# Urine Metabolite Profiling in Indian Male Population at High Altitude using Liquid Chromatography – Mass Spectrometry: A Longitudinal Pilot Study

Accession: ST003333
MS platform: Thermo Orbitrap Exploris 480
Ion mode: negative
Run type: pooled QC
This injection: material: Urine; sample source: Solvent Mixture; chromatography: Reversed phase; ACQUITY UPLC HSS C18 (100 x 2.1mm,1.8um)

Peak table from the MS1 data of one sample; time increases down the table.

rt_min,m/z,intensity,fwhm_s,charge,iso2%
6.85,743.2742,3.5e6,6,-,-
6.85,823.3002,3.1e6,5,-,-
6.85,815.3318,2.9e6,5,-,-
6.85,787.3006,2.8e6,4,-,-
6.85,871.3944,2.5e6,4,-,-
6.85,801.3524,2.3e6,7,-,-
6.87,229.0349,1.2e7,23,-,-
6.87,347.1697,9.2e6,14,-,-
6.87,194.0452,8.7e6,5,-,-
6.87,396.1107,8.1e6,5,-,-
6.87,261.0429,7.1e6,5,-,-
6.87,343.0843,4.8e6,9,-,-
6.87,274.1731,4.6e6,4,-,-
6.87,228.1233,4.5e6,4,-,-
6.87,489.1959,4.4e6,7,-,-
6.87,199.1332,4.1e6,4,-,-
6.87,801.3155,3.9e6,4,-,-
6.87,261.0065,3.6e6,4,-,-
6.87,450.1753,3.1e6,5,-,-
6.87,282.1336,3.1e6,8,-,-
6.87,343.1749,3.0e6,28,-,-
6.87,419.2272,2.8e6,5,-,-
6.87,448.1597,2.7e6,6,-,-
6.87,199.8043,2.3e6,8,-,-
6.87,787.3367,2.2e6,9,-,-
6.87,803.3314,2.2e6,12,-,-
6.87,885.3727,2.2e6,13,-,-
6.89,217.0168,1.6e7,6,-,-
6.89,206.0815,1.3e7,4,-,-
6.89,363.2010,1.3e7,12,1,-
6.89,391.1594,1.2e7,5,-,-
6.89,459.1856,1.1e7,6,1,-
6.89,447.2218,1.1e7,9,-,-
6.89,290.9992,9.8e6,5,-,-
6.89,320.1526,8.5e6,4,-,-
6.89,532.1838,8.2e6,4,-,-
6.89,349.0585,6.5e6,6,-,-
6.89,543.2797,6.3e6,5,-,-
6.89,149.0603,6.1e6,5,-,-
6.89,419.1908,5.5e6,5,-,-
6.89,309.1004,4.7e6,4,-,-
6.89,289.0742,4.5e6,7,-,-
6.89,441.1208,4.4e6,4,-,-
6.89,511.2164,3.7e6,4,-,-
6.89,384.1366,3.4e6,5,-,-
6.89,819.3621,2.6e6,15,-,-
6.89,286.1367,2.4e6,10,-,-
6.89,421.2065,2.2e6,18,-,-
6.89,773.3210,2.1e6,6,-,-
6.91,431.2269,1.8e7,6,1,-
6.91,375.2009,1.4e7,15,1,-
6.91,537.2323,6.0e6,4,-,-
6.91,483.1853,4.5e6,4,-,-
6.91,413.1439,4.1e6,6,-,-
6.91,443.1731,3.7e6,5,-,-
6.91,519.2428,3.2e6,7,-,-
6.91,771.3056,2.5e6,4,-,-
6.91,420.1681,2.5e6,6,-,-
6.92,295.1176,1.1e7,4,-,-
6.92,429.1935,1.1e7,6,-,-
6.92,317.0689,1.1e7,5,-,-
6.92,398.1264,8.9e6,4,-,-
6.92,473.2010,7.8e6,19,-,-
6.92,231.0323,6.5e6,4,-,-
6.92,291.0899,5.6e6,7,-,-
6.92,368.1157,4.8e6,8,-,-
6.92,281.1496,3.5e6,5,-,-
6.92,343.1386,3.4e6,7,-,-
6.92,388.1421,3.1e6,6,-,-
6.92,527.2841,2.7e6,9,-,-
6.92,352.1752,2.7e6,4,-,-
6.92,513.2323,2.4e6,5,-,-
6.92,779.2745,2.3e6,4,-,-
6.92,270.1416,1.9e6,8,-,-
6.94,203.1281,1.1e7,8,-,-
6.94,423.1104,1.0e7,5,1,-
6.94,556.1554,9.6e6,5,-,-
6.94,881.3777,8.3e6,4,-,-
6.94,414.1211,7.3e6,4,-,-
6.94,929.3446,6.3e6,3,-,-
6.94,224.0610,6.1e6,21,-,-
6.94,357.1904,5.8e6,8,-,-
6.94,303.1438,4.3e6,10,-,-
6.94,293.1057,3.5e6,8,-,-
6.94,137.0240,3.5e6,5,-,-
6.94,377.1438,3.3e6,4,-,-
6.94,927.4183,3.3e6,6,-,-
6.94,293.1496,3.1e6,9,-,-
6.94,602.2255,2.7e6,4,-,-
6.94,242.9960,2.3e6,6,-,-
6.94,585.1627,1.9e6,9,-,-
6.96,285.1333,1.3e7,11,-,-
6.96,741.2586,1.0e7,3,-,-
6.96,387.2009,9.7e6,16,-,-
6.96,297.0968,8.8e6,4,-,-
6.96,162.0224,8.7e6,6,-,-
6.96,813.3519,8.6e6,4,1,-
6.96,371.1333,8.4e6,6,-,-
6.96,309.0394,8.2e6,3,-,-
6.96,273.1334,6.0e6,5,-,-
6.96,582.1996,4.7e6,4,-,-
6.96,381.1363,4.5e6,4,-,-
6.96,364.0482,4.2e6,5,-,-
6.96,943.4141,4.1e6,9,-,-
6.96,969.4659,4.0e6,3,-,-
6.96,469.2171,3.7e6,4,-,-
6.96,368.0795,3.4e6,4,-,-
6.96,971.4454,3.1e6,6,-,-
6.96,833.3427,2.9e6,5,-,-
6.96,331.1387,2.8e6,5,-,-
6.96,335.1701,2.7e6,11,-,-
6.96,789.3158,2.5e6,12,-,-
6.96,851.3675,2.2e6,15,-,-
6.97,855.3988,1.6e7,3,-,-
6.97,815.3687,4.8e6,6,-,-
6.97,349.1491,4.2e6,11,-,-
6.97,831.3605,4.0e6,4,-,-
6.97,290.1049,2.9e6,11,-,-
6.97,789.3522,2.7e6,12,-,-
6.97,777.3520,2.4e6,15,-,-
6.97,737.3006,2.3e6,6,-,-
6.97,827.3310,2.2e6,6,-,-
6.99,309.0968,9.0e6,5,-,-
6.99,867.3625,8.8e6,4,1,-
6.99,462.1753,7.3e6,5,-,-
6.99,263.9729,6.3e6,4,-,-
6.99,355.1385,6.2e6,9,-,-
6.99,483.2582,5.9e6,7,-,-
6.99,163.0758,5.1e6,7,-,-
6.99,346.1315,4.7e6,6,-,-
6.99,547.2743,4.6e6,9,-,-
6.99,535.3104,4.2e6,12,-,-
6.99,791.3681,2.8e6,6,-,-
6.99,354.1908,2.4e6,12,-,-
6.99,346.1578,2.3e6,4,-,-
6.99,188.0921,1.9e6,4,-,-
7.01,525.2686,1.5e7,4,-,-
7.01,742.3996,1.3e7,6,1,-
7.01,873.3731,6.6e6,4,-,-
7.01,315.1438,3.7e6,15,-,-
7.01,409.0946,3.7e6,5,-,-
7.01,485.1468,2.9e6,5,-,-
7.01,144.1026,2.3e6,4,-,-
7.01,513.2687,2.3e6,18,-,-
7.01,309.1332,1.9e6,14,-,-
7.02,975.4765,1.2e7,3,-,-
7.02,325.1281,1.1e7,10,1,-
7.02,355.1021,7.7e6,4,-,-
7.02,320.1527,6.2e6,3,-,-
7.02,338.0693,5.3e6,5,-,-
7.02,284.1493,4.8e6,8,-,-
7.02,318.1365,4.3e6,5,-,-
7.02,861.4092,4.3e6,9,1,-
7.02,865.4041,4.1e6,5,-,-
7.02,568.2411,3.9e6,5,-,-
7.02,421.2427,3.0e6,12,-,-
7.02,763.2802,2.6e6,8,-,-
7.02,845.3778,2.2e6,22,-,-
7.02,734.3732,2.2e6,7,-,-
7.04,973.4610,1.7e7,4,-,-
7.04,635.2533,1.4e7,4,1,-
7.04,281.1020,1.2e7,4,-,-
7.04,357.1540,1.2e7,5,-,-
7.04,459.1491,1.2e7,5,-,-
7.04,287.0584,9.6e6,8,-,-
7.04,409.1488,8.2e6,6,-,-
7.04,327.0897,7.6e6,4,-,-
7.04,395.1154,6.6e6,4,-,-
7.04,859.3942,6.2e6,8,-,-
7.04,571.1471,6.0e6,6,1,-
7.04,521.2584,5.6e6,5,-,-
7.04,193.0499,4.4e6,5,-,-
7.04,297.1333,4.2e6,12,-,-
7.04,345.0635,3.4e6,7,-,-
7.04,745.3265,3.1e6,9,-,-
7.04,439.1051,3.1e6,7,-,-
7.04,271.0635,2.7e6,20,-,-
7.04,917.4713,2.7e6,7,-,-
7.04,743.3110,2.3e6,8,-,-
7.04,369.1541,2.1e6,22,-,-
7.06,377.2166,1.1e7,12,1,-
7.06,372.1472,9.9e6,5,-,-
7.06,271.1177,9.7e6,4,-,-
7.06,267.0898,8.1e6,4,-,-
7.06,857.3777,8.0e6,6,1,-
7.06,479.2269,7.1e6,6,-,-
7.06,255.1592,6.4e6,20,-,-
7.06,238.0765,5.1e6,19,-,-
7.06,319.0481,4.8e6,4,-,-
7.06,915.4556,4.4e6,6,-,-
7.06,387.1822,4.1e6,8,-,-
7.06,337.1280,3.9e6,8,-,-
7.06,359.2060,3.3e6,9,-,-
7.06,373.2581,2.1e6,4,-,-
7.07,287.1490,1.4e7,5,-,-
7.07,475.1956,9.2e6,6,-,-
7.07,403.1957,9.1e6,15,-,-
7.07,253.1436,7.8e6,6,-,-
7.07,391.1595,7.6e6,5,-,-
7.07,415.1594,6.3e6,14,-,-
